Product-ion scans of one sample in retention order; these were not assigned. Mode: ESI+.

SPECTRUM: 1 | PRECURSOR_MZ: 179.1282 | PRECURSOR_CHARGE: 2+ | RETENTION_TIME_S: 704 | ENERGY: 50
m/z (Th)|Rel. Int. (%)
58.0650|12
60.0807|14
67.0542|30
70.0650|49
84.0807|100
85.0646|15
92.0782|22
147.6126|25
152.0705|31
179.1284|36
183.1494|16
228.1705|42
229.1536|27
340.2242|13
//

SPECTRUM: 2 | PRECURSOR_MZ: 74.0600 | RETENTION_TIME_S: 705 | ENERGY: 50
m/z (Th)|Rel. Int. (%)
46.0651|100
//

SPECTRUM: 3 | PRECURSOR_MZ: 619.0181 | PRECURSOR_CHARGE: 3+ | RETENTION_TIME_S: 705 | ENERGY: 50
m/z (Th)|Rel. Int. (%)
161.7481|83
253.5148|98
344.9883|100
454.0256|86
543.3802|94
1665.7357|96
1752.0891|90
//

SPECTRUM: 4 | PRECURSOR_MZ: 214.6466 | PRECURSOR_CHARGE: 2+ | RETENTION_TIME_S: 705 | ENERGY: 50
m/z (Th)|Rel. Int. (%)
57.0700|28
67.0542|34
70.0653|80
84.0808|100
96.4229|25
102.2983|23
108.6319|22
152.0711|32
228.1713|55
294.2196|46
//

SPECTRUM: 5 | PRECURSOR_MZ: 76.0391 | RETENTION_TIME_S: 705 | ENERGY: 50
m/z (Th)|Rel. Int. (%)
46.8232|55
70.0874|57
76.0396|100
//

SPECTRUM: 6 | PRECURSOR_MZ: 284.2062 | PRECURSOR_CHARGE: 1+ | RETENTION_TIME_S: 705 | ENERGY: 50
m/z (Th)|Rel. Int. (%)
80.4293|100
102.6591|87
212.6943|87
//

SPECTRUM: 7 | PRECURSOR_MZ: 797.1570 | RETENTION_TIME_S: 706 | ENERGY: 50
m/z (Th)|Rel. Int. (%)
84.0809|72
86.0963|48
110.0714|100
157.1673|34
173.8825|31
191.8293|30
195.1131|36
//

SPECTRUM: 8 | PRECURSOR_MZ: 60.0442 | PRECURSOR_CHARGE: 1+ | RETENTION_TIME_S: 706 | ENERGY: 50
m/z (Th)|Rel. Int. (%)
42.0337|2
43.0178|40
60.0443|100
//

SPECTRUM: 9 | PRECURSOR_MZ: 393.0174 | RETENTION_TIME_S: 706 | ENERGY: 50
m/z (Th)|Rel. Int. (%)
142.9484|100
159.0271|72
181.0084|95
256.9818|97
//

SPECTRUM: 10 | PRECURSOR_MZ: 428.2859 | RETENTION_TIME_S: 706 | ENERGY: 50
m/z (Th)|Rel. Int. (%)
70.0652|100
72.0811|32
84.0808|45
136.0626|41
199.2182|32
272.9690|46
294.3272|34
410.1769|33
428.2848|81
//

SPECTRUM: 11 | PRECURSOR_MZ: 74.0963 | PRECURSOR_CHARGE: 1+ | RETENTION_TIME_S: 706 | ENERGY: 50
m/z (Th)|Rel. Int. (%)
46.0651|10
74.0964|100
//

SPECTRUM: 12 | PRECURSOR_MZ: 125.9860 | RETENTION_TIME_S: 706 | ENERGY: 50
m/z (Th)|Rel. Int. (%)
50.9719|40
51.8321|44
54.8896|48
57.4506|41
58.7243|42
59.4400|42
98.5366|44
108.0450|100
//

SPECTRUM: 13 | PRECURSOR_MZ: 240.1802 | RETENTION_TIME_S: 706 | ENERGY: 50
m/z (Th)|Rel. Int. (%)
58.0652|100
139.1291|92
218.8947|84
//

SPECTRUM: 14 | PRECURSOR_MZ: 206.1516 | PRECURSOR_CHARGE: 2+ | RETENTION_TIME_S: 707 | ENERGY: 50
m/z (Th)|Rel. Int. (%)
58.0651|26
59.0730|2
60.0808|8
70.0651|15
84.0807|29
128.1071|2
138.0912|4
183.1497|3
184.1573|5
195.1492|2
206.1519|100
240.1703|2
241.1548|11
352.2233|1
//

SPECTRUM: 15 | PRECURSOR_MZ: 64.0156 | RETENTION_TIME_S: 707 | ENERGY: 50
m/z (Th)|Rel. Int. (%)
56.2296|100
//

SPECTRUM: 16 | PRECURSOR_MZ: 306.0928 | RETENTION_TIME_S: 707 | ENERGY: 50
m/z (Th)|Rel. Int. (%)
56.0478|78
69.9806|78
88.0394|100
193.7678|82
//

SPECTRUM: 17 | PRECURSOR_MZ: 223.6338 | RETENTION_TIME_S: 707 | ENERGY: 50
m/z (Th)|Rel. Int. (%)
70.0652|100
74.4611|34
86.0603|37
121.3310|36
125.2553|40
131.1356|32
//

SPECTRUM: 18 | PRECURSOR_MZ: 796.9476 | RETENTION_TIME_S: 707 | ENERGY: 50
m/z (Th)|Rel. Int. (%)
84.0800|51
110.0712|100
111.0742|27
129.1026|28
//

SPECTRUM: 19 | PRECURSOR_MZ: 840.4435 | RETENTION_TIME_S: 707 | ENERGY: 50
m/z (Th)|Rel. Int. (%)
111.5362|81
113.5965|84
152.8853|75
174.0838|73
379.2981|91
495.6072|100
//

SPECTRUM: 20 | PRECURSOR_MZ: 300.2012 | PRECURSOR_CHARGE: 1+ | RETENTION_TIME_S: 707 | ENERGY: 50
m/z (Th)|Rel. Int. (%)
69.2239|100
94.3846|79
198.3169|67
238.1109|85
//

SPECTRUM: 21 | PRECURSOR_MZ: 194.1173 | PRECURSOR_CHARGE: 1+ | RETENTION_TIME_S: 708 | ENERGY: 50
m/z (Th)|Rel. Int. (%)
53.9980|8
58.0652|27
107.0492|22
135.0440|100
194.1176|64
//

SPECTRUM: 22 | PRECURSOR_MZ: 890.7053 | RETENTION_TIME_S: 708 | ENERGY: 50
m/z (Th)|Rel. Int. (%)
110.0713|100
120.0813|22
129.1021|27
811.6412|17
//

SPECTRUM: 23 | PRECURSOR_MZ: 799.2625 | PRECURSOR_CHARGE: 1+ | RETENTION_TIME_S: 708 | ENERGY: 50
m/z (Th)|Rel. Int. (%)
110.0716|75
139.0504|80
419.6718|100
508.4191|81
//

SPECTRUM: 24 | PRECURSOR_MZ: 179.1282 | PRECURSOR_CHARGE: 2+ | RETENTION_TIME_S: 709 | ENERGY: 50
m/z (Th)|Rel. Int. (%)
60.0807|12
67.0542|26
70.0651|44
84.0807|100
85.0648|18
92.0782|27
124.0755|10
147.6125|20
152.0706|32
179.1286|31
183.1490|17
228.1706|41
229.1538|26
340.2231|14
//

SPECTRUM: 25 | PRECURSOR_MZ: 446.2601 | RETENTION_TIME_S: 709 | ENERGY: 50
m/z (Th)|Rel. Int. (%)
84.0808|82
149.8948|65
156.9440|75
290.9423|100
293.6884|74
422.1182|75
432.2159|65
//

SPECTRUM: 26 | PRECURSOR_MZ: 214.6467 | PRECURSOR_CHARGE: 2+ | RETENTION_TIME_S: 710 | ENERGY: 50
m/z (Th)|Rel. Int. (%)
67.0543|31
70.0648|52
84.0807|100
90.0549|41
92.0783|24
147.6122|25
152.0707|24
179.1295|17
183.1498|17
214.6480|24
228.1711|42
294.2182|39
322.2142|21
357.2529|20
//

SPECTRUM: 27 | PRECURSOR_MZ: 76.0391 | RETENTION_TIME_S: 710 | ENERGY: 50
m/z (Th)|Rel. Int. (%)
43.7848|68
76.0392|100
//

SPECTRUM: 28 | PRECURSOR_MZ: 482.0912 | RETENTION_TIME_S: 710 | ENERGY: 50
m/z (Th)|Rel. Int. (%)
73.9061|43
95.1169|39
137.0464|100
212.1837|43
377.0929|43
//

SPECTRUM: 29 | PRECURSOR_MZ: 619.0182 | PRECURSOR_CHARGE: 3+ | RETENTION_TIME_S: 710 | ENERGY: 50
m/z (Th)|Rel. Int. (%)
167.1810|100
501.1495|86
1042.6693|95
1636.7380|98
//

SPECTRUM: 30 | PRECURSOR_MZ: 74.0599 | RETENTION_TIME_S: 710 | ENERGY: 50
m/z (Th)|Rel. Int. (%)
46.0651|100
74.0601|6
//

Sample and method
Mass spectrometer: Thermo Orbitrap Exploris 240
Sample: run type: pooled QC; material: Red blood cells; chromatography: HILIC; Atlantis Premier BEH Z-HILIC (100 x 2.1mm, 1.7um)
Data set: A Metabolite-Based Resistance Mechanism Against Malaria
